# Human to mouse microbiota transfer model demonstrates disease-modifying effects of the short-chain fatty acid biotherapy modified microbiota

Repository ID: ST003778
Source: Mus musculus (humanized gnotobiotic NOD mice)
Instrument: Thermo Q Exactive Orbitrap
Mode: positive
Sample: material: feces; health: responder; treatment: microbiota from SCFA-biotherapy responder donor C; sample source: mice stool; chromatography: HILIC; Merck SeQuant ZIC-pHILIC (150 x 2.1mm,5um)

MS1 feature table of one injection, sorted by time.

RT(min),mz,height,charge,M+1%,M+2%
5.25,247.1545,1.2e6,-,-,-
5.27,295.1658,4.4e6,-,-,-
5.27,304.2123,3.5e6,-,-,-
5.27,400.1386,3.3e6,-,-,-
5.27,261.1451,2.2e6,-,-,-
5.27,556.1554,2.1e6,-,-,-
5.27,329.1715,1.6e6,-,-,-
5.27,306.0978,1.4e6,-,-,-
5.27,624.4477,1.3e6,-,-,-
5.27,382.1618,1.2e6,-,-,-
5.27,378.1184,1.1e6,-,-,-
5.27,281.1141,1.0e6,-,-,-
5.28,327.1544,2.7e6,-,-,-
5.30,239.1394,4.4e6,-,-,-
5.30,217.1550,4.0e6,-,-,-
5.30,266.1387,2.0e6,-,-,-
5.30,362.1237,1.5e6,-,-,-
5.30,241.1439,1.2e6,-,-,-
5.30,257.1137,1.2e6,-,-,-
5.30,372.1110,1.2e6,-,-,-
5.30,314.1376,1.1e6,-,-,-
5.30,245.1752,1.0e6,-,-,-
5.31,336.1440,2.6e6,-,-,-
5.31,285.1451,1.5e6,-,-,-
5.31,371.1935,1.3e6,-,-,-
5.31,403.1847,1.1e6,-,-,-
5.31,362.1728,1.1e6,-,-,-
5.31,421.2084,1.1e6,-,-,-
5.33,240.0694,1.9e6,-,-,-
5.33,283.0876,1.9e6,-,-,-
5.33,350.1224,1.9e6,-,-,-
5.33,293.1500,1.3e6,-,-,-
5.33,408.1671,1.1e6,-,-,-
5.34,188.1287,4.3e6,-,-,-
5.34,338.1599,1.2e6,-,-,-
5.34,151.0759,1.1e6,-,-,-
5.34,409.1685,1.0e6,-,-,-
5.36,310.2744,2.1e6,-,-,-
5.36,270.1338,2.0e6,-,-,-
5.36,339.1555,1.8e6,-,-,-
